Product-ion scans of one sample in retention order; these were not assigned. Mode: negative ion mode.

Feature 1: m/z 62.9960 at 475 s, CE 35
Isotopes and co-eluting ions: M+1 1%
(62.9961, 100)

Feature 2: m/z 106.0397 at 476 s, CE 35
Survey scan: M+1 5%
(59.9953, 4)
(64.0180, 12)
(65.0133, 14)
(79.0288, 1)
(106.0398, 100)

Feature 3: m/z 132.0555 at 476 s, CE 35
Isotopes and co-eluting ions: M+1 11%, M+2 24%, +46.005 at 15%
(50.9450, 5)
(64.0181, 9)
(65.0132, 27)
(67.0289, 64)
(77.0133, 6)
(81.0445, 26)
(91.0289, 100)
(93.0000, 9)
(105.0446, 33)
(132.0555, 91)

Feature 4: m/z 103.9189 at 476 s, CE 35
(60.0080, 11)
(61.8849, 7)
(75.9933, 15)
(96.0699, 10)
(103.9190, 100)

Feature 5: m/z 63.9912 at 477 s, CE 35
(63.9612, 2)
(63.9913, 100)
(63.9994, 23)

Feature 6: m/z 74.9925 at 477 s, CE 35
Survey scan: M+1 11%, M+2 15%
(59.9660, 1)
(74.9925, 100)

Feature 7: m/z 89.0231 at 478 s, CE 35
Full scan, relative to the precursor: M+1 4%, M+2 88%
(71.0126, 3)
(79.9970, 1)
(86.9233, 1)
(86.9402, 1)
(87.0075, 2)
(89.0232, 100)

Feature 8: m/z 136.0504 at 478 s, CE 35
(63.9611, 27)
(65.0133, 25)
(67.0290, 32)
(77.9644, 26)
(80.9520, 19)
(95.0237, 20)
(96.0319, 19)
(109.0397, 36)
(118.0398, 30)
(136.0506, 100)

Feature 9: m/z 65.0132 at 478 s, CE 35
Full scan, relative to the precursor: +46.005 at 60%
(64.0053, 3)
(64.9690, 2)
(64.9785, 2)
(65.0132, 100)

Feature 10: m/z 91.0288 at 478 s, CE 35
(50.0024, 21)
(57.0633, 1)
(59.0126, 4)
(59.9660, 4)
(64.0180, 5)
(65.0133, 2)
(74.9895, 36)
(75.9609, 5)
(87.9668, 1)
(91.0289, 100)

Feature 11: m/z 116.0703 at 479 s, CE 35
(59.9841, 16)
(68.9563, 5)
(73.0912, 5)
(73.1009, 6)
(89.0133, 10)
(98.0239, 6)
(99.9244, 41)
(116.0705, 100)

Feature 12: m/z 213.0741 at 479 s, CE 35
(63.9612, 10)
(64.9690, 21)
(92.0493, 3)
(93.0526, 3)
(136.0427, 3)
(141.0004, 4)
(142.0041, 5)
(147.0998, 7)
(149.1155, 12)
(213.0779, 100)

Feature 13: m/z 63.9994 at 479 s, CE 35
(54.0096, 3)
(63.9994, 100)

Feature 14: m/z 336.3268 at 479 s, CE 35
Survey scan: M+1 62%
(55.9402, 5)
(58.0285, 5)
(59.0394, 5)
(71.9267, 5)
(124.9902, 17)
(166.0526, 6)
(235.7485, 5)
(238.1983, 5)
(299.9636, 5)
(336.3269, 100)

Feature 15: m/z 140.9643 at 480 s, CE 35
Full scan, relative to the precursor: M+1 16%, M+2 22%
(57.0087, 1)
(63.9612, 8)
(66.8960, 2)
(74.9925, 100)
(75.9933, 2)
(120.0240, 1)

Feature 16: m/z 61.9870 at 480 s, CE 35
(61.9871, 100)
(61.9951, 20)

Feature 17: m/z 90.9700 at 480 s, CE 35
(50.0024, 11)
(59.0126, 2)
(59.9660, 4)
(63.9723, 1)
(64.0180, 3)
(74.9895, 22)
(75.9609, 3)
(90.9701, 100)

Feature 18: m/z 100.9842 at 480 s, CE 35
(53.0384, 12)
(56.9945, 100)
(58.0286, 18)
(60.9918, 24)
(63.9741, 12)
(74.9925, 60)
(80.9082, 12)
(93.1081, 11)

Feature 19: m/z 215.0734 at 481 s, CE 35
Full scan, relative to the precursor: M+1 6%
(65.9570, 10)
(66.9648, 21)
(93.0527, 4)
(142.9962, 3)
(143.9999, 5)
(144.0078, 4)
(147.0999, 9)
(148.9607, 5)
(149.1154, 12)
(215.0735, 100)

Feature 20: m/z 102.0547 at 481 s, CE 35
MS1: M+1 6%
(51.9407, 4)
(52.0552, 4)
(56.0847, 3)
(61.9870, 15)
(69.9102, 5)
(73.0282, 71)
(74.9926, 7)
(75.9932, 6)
(76.9106, 4)
(102.0548, 100)

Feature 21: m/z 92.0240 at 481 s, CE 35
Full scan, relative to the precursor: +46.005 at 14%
(50.0024, 6)
(62.8936, 3)
(65.0133, 100)
(75.9891, 4)
(90.1275, 3)
(92.0241, 56)

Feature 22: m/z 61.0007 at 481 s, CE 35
(60.9919, 100)

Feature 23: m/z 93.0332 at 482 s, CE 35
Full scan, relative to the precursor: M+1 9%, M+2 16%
(54.9684, 1)
(65.0133, 3)
(65.0384, 2)
(65.9974, 1)
(73.0103, 5)
(74.9895, 2)
(89.0301, 1)
(90.9703, 1)
(93.0333, 100)

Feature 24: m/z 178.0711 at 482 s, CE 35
(57.0610, 8)
(60.9918, 100)
(61.9871, 42)
(73.0331, 9)
(73.0662, 8)
(78.9176, 22)
(79.9562, 13)
(80.9156, 30)
(120.9534, 10)
(150.9445, 10)

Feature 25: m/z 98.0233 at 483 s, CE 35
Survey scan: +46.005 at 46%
(55.0489, 4)
(63.0378, 4)
(81.9519, 6)
(98.0235, 100)

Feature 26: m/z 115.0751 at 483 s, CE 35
(56.0684, 4)
(59.0126, 8)
(66.0902, 4)
(71.0126, 10)
(71.0489, 12)
(73.0395, 13)
(74.9926, 24)
(97.9300, 7)
(104.0531, 4)
(115.0752, 100)

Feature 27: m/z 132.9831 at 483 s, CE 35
(55.0171, 2)
(65.0132, 7)
(67.0289, 2)
(74.9896, 6)
(74.9926, 7)
(82.9350, 2)
(91.0289, 6)
(93.0000, 22)
(106.0399, 8)
(132.9832, 100)

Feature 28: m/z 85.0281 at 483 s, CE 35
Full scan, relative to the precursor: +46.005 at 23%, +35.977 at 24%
(53.3562, 11)
(68.9550, 34)
(69.5229, 9)
(69.5935, 9)
(85.0282, 100)

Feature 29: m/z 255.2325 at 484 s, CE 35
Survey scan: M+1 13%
(255.2327, 100)

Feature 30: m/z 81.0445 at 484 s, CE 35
(64.0180, 6)
(65.0133, 19)
(81.0445, 100)

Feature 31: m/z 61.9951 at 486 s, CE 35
(61.9871, 100)
(61.9951, 21)

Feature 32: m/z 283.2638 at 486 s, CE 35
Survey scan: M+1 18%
(283.2641, 100)

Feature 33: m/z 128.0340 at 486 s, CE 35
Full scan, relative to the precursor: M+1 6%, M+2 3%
(64.0177, 1)
(79.9560, 2)
(82.0286, 2)
(83.8797, 1)
(83.9140, 1)
(128.0341, 100)

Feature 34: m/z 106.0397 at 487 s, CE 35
(51.9881, 1)
(59.9514, 1)
(59.9952, 6)
(64.0180, 10)
(65.0133, 18)
(75.9423, 1)
(106.0398, 100)

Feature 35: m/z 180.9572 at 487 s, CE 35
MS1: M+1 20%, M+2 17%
(74.9925, 100)
(75.9934, 2)
(78.9578, 2)
(80.0494, 1)
(80.9157, 2)
(95.9751, 2)
(140.9645, 43)
(158.9752, 17)
(168.9480, 5)
(180.9571, 4)

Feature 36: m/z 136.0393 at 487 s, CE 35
(58.0758, 52)
(63.9611, 100)
(65.0133, 89)
(65.9972, 70)
(67.0289, 56)
(93.0276, 58)
(96.0314, 91)
(106.0395, 63)
(109.0397, 71)
(118.0401, 71)

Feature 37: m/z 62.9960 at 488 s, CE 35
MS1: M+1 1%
(62.9961, 100)

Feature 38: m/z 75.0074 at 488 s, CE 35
(59.9661, 100)

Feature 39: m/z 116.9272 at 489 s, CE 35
(50.9934, 1)
(59.0127, 1)
(71.0489, 1)
(73.0282, 4)
(90.0085, 3)
(99.9245, 19)
(116.9273, 100)

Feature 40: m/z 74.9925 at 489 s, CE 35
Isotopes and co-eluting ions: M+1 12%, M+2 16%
(59.9661, 1)
(74.9925, 100)

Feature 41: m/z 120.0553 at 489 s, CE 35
(61.9872, 15)
(61.9886, 3)
(65.0132, 3)
(65.9974, 3)
(67.8985, 3)
(79.0288, 4)
(93.0334, 3)
(97.9003, 3)
(104.0668, 2)
(120.0555, 100)

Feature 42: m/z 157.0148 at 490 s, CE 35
(65.0133, 5)
(74.9926, 26)
(79.9800, 5)
(90.9701, 95)
(92.0493, 15)
(93.0527, 57)
(115.0290, 5)
(130.0399, 17)
(133.9840, 5)
(157.0152, 100)

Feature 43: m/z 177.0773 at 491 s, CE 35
(61.9871, 37)
(62.9333, 18)
(63.9538, 20)
(78.9175, 100)
(82.0397, 24)
(108.0554, 23)
(135.0663, 18)
(136.0697, 17)
(136.9391, 100)
(177.0770, 43)

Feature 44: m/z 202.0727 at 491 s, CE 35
(61.9872, 100)
(116.0493, 43)
(132.0944, 32)
(135.9813, 41)
(161.9592, 33)
(175.0614, 50)
(175.9740, 56)
(202.0724, 40)

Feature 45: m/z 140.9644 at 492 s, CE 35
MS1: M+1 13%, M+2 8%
(63.9612, 5)
(69.9395, 1)
(73.0895, 1)
(74.9925, 100)
(75.9932, 2)
(79.8872, 1)
(140.9643, 2)

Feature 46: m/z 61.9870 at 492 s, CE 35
(61.9871, 100)
(61.9951, 21)

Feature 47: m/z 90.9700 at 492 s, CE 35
(50.0024, 12)
(59.0126, 1)
(59.9661, 4)
(64.0180, 2)
(74.9895, 21)
(75.9608, 4)
(76.9691, 1)
(90.9701, 100)

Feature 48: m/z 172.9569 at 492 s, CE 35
(74.9925, 19)
(76.9687, 3)
(90.9701, 7)
(91.0289, 2)
(98.9547, 2)
(132.0555, 6)
(132.9832, 40)
(154.9464, 100)
(155.9459, 2)
(172.9571, 37)

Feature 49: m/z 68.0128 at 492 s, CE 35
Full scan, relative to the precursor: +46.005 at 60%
(50.0024, 33)
(57.5564, 1)
(63.7877, 1)
(63.8778, 1)
(65.9973, 3)
(68.0129, 100)

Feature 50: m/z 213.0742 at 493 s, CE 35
(63.9612, 10)
(64.9690, 21)
(92.0493, 3)
(93.0526, 3)
(136.0427, 3)
(141.0005, 3)
(142.0040, 5)
(147.0998, 8)
(149.1154, 11)
(213.0779, 100)

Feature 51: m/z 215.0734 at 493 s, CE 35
(65.9570, 11)
(66.9648, 21)
(93.0526, 4)
(142.9964, 4)
(143.9997, 4)
(144.0081, 4)
(147.0997, 8)
(148.9608, 8)
(149.1154, 14)
(215.0735, 100)

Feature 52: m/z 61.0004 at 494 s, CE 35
(60.9918, 100)

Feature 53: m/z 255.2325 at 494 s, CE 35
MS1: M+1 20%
(220.0858, 1)
(255.2327, 100)

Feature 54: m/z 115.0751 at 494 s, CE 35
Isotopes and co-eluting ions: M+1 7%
(59.0127, 5)
(71.0126, 12)
(71.0490, 10)
(73.0394, 14)
(74.9925, 31)
(115.0752, 100)

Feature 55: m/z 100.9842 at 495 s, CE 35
(52.9606, 11)
(56.8889, 10)
(56.9945, 68)
(58.0286, 34)
(60.9918, 50)
(74.9924, 100)
(84.9498, 11)

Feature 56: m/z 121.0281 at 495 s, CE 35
(65.0132, 11)
(65.9973, 43)
(93.0333, 74)
(94.9918, 23)
(121.0282, 100)

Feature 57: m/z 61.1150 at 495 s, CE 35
(60.9918, 100)

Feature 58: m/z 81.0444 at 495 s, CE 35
(60.0696, 1)
(64.0180, 5)
(65.0132, 18)
(81.0445, 100)

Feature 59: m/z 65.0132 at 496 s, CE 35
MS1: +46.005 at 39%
(51.9421, 1)
(59.0601, 1)
(62.9628, 1)
(65.0133, 100)

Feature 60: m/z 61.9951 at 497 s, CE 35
(61.9871, 100)
(61.9951, 21)

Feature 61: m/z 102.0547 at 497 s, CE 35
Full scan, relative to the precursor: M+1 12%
(54.0843, 3)
(61.9871, 10)
(73.0282, 67)
(74.9925, 4)
(79.1022, 4)
(82.8992, 3)
(95.9547, 3)
(102.0548, 100)

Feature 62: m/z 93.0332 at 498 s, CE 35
(52.9572, 1)
(65.0133, 5)
(65.0384, 2)
(65.9974, 2)
(73.0102, 4)
(74.9895, 2)
(93.0333, 100)

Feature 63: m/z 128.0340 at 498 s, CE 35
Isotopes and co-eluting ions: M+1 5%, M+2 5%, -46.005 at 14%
(52.0670, 1)
(72.9949, 1)
(79.9561, 2)
(82.0286, 2)
(84.0441, 1)
(128.0343, 100)

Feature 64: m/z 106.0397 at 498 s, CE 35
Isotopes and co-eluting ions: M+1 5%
(59.9953, 5)
(64.0180, 11)
(65.0133, 16)
(79.0289, 1)
(103.9188, 1)
(106.0398, 100)

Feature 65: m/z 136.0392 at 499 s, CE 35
(63.9611, 34)
(65.0133, 30)
(67.0288, 28)
(92.0493, 67)
(93.0334, 33)
(93.0444, 30)
(95.0237, 31)
(96.0316, 31)
(109.0398, 28)
(136.0392, 100)

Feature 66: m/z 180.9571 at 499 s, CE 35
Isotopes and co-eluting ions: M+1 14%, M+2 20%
(61.9872, 1)
(74.9925, 100)
(75.9933, 1)
(80.9155, 3)
(95.9749, 1)
(140.9645, 46)
(158.9752, 18)
(168.9482, 3)
(180.9573, 4)

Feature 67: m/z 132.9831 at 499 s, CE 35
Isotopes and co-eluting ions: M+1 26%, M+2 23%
(63.9455, 1)
(65.0133, 5)
(74.9896, 3)
(74.9925, 9)
(91.0290, 7)
(92.0322, 2)
(93.0000, 16)
(104.9266, 2)
(106.0398, 6)
(132.9832, 100)

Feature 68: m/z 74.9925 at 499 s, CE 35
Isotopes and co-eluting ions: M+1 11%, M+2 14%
(59.9660, 1)
(74.9925, 100)

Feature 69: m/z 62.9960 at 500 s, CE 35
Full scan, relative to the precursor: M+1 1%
(62.9961, 100)

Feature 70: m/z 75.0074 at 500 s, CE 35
(59.9661, 100)

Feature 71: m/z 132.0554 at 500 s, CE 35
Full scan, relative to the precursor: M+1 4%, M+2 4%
(65.0133, 11)
(67.0289, 61)
(74.9925, 7)
(77.0133, 9)
(81.0446, 17)
(91.0289, 100)
(93.0001, 8)
(105.0446, 32)
(107.0505, 5)
(132.0556, 89)

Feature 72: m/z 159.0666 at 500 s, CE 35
(61.9871, 35)
(65.0133, 38)
(74.9925, 74)
(78.9176, 100)
(85.0282, 67)
(106.0398, 33)
(115.0752, 30)
(129.0182, 40)
(132.0555, 31)
(159.0662, 53)

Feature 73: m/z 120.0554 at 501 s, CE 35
(51.9554, 3)
(61.9871, 18)
(66.9698, 3)
(69.9542, 4)
(72.9588, 3)
(79.0289, 5)
(87.8893, 3)
(120.0555, 100)

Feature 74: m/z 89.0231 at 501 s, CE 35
(59.0126, 7)
(71.0125, 3)
(89.0231, 100)

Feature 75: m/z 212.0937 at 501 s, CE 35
(63.9612, 48)
(64.9690, 100)
(92.0493, 27)
(93.0332, 4)
(134.0270, 3)
(136.0426, 22)
(141.0005, 37)
(146.0965, 35)
(148.1121, 60)
(156.0114, 20)

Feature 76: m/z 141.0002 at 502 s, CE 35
(63.9612, 6)
(74.9926, 100)
(75.9934, 2)
(122.9749, 1)
(141.0005, 5)

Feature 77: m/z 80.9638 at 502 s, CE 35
(64.0180, 7)
(65.0132, 23)
(80.9639, 100)

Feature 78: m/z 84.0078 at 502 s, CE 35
(57.0333, 100)
(60.0569, 91)
(77.0466, 98)

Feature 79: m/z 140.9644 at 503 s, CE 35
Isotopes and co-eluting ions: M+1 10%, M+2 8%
(63.9612, 6)
(74.9925, 100)
(75.9932, 2)
(93.0334, 1)
(140.9643, 2)

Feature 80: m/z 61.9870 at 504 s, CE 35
(61.9871, 100)
(61.9951, 19)

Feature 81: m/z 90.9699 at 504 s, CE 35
(50.0024, 8)
(59.0126, 1)
(59.9661, 2)
(61.0564, 1)
(63.9125, 1)
(63.9529, 1)
(64.0181, 1)
(74.9895, 15)
(75.9610, 2)
(90.9701, 100)

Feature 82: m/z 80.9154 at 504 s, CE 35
(64.0180, 1)
(65.0133, 3)
(80.9156, 100)

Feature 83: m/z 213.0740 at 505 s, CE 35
(63.9612, 10)
(64.9690, 21)
(92.0493, 3)
(93.0526, 4)
(136.0427, 3)
(141.0005, 3)
(142.0040, 5)
(147.0998, 7)
(149.1154, 11)
(213.0779, 100)

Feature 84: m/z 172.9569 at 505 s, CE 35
(65.0133, 3)
(74.9925, 26)
(76.9687, 3)
(90.9700, 10)
(91.0289, 3)
(119.0238, 3)
(132.0556, 6)
(132.9832, 51)
(154.9463, 100)
(172.9571, 37)

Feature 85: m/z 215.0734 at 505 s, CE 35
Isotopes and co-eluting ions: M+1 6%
(65.9570, 12)
(66.9648, 21)
(93.0526, 4)
(138.0384, 3)
(143.9996, 5)
(144.0080, 4)
(147.0997, 8)
(148.9608, 10)
(149.1154, 13)
(215.0735, 100)

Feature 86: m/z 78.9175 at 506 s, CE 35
(78.9176, 100)
(78.9656, 1)

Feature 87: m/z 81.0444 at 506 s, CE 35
(65.0132, 18)
(81.0445, 100)

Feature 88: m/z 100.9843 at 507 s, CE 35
(56.9945, 56)
(58.0286, 17)
(60.9919, 35)
(64.0275, 10)
(74.9925, 100)
(82.9893, 11)

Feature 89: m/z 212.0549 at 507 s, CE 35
(63.9612, 49)
(64.9690, 100)
(92.0493, 29)
(93.0333, 4)
(134.0270, 4)
(136.0427, 23)
(141.0005, 40)
(146.0965, 36)
(148.1122, 61)
(156.0115, 18)

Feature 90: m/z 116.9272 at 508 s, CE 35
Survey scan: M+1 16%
(57.0333, 1)
(67.0619, 1)
(71.0490, 2)
(73.0282, 5)
(75.8796, 1)
(77.9831, 1)
(90.0084, 6)
(99.9245, 19)
(106.1242, 1)
(116.9273, 100)

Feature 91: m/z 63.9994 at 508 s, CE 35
(62.9960, 1)
(63.9613, 3)
(63.9913, 100)
(63.9994, 25)

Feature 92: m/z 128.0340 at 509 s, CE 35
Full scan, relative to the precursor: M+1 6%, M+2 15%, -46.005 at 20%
(56.8984, 1)
(66.9598, 1)
(79.9561, 3)
(82.0285, 2)
(84.0443, 1)
(87.9066, 1)
(123.9297, 1)
(128.0341, 100)

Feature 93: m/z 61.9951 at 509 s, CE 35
(61.9871, 100)
(61.9951, 22)

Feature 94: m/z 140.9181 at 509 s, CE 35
(63.9612, 5)
(74.9925, 100)
(75.9932, 2)
(78.9176, 5)
(80.9154, 1)

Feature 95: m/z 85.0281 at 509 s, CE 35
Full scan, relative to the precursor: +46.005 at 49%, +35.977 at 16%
(60.0235, 10)
(62.9609, 9)
(63.9341, 9)
(68.9549, 28)
(82.9621, 8)
(85.0282, 100)

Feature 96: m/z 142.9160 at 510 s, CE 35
(76.9901, 100)
(80.9155, 53)
(99.9245, 7)
(101.0705, 7)
(140.8337, 6)

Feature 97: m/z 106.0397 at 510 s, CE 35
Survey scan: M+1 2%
(59.9953, 3)
(64.0180, 12)
(65.0133, 15)
(79.0290, 1)
(106.0398, 100)

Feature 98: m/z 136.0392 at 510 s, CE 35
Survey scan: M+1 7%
(61.9871, 23)
(66.0337, 23)
(67.0289, 23)
(77.9643, 26)
(78.9178, 100)
(80.0492, 23)
(92.0493, 64)
(93.0445, 48)
(118.0402, 30)
(136.0392, 64)

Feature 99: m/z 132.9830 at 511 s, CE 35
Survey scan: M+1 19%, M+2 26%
(65.0132, 5)
(67.0288, 2)
(74.9896, 3)
(74.9925, 8)
(91.0288, 5)
(93.0000, 18)
(103.9189, 2)
(106.0397, 5)
(106.9426, 2)
(132.9832, 100)

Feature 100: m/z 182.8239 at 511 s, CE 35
(76.9901, 5)
(78.9176, 60)
(80.9155, 60)
(142.9620, 2)
(143.0478, 1)
(156.0557, 1)
(160.9726, 1)
(182.8241, 100)

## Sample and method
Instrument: Q Exactive
Preparation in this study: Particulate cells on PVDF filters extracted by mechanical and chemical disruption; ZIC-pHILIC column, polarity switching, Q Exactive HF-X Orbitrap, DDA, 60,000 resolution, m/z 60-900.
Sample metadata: method: HILIC negative mode DDA; run type: pooled QC; chromatography: HILIC; SeQuant ZIC- pHILIC (150 x 2.1mm,5um); material: Marine particulate matter
Dataset: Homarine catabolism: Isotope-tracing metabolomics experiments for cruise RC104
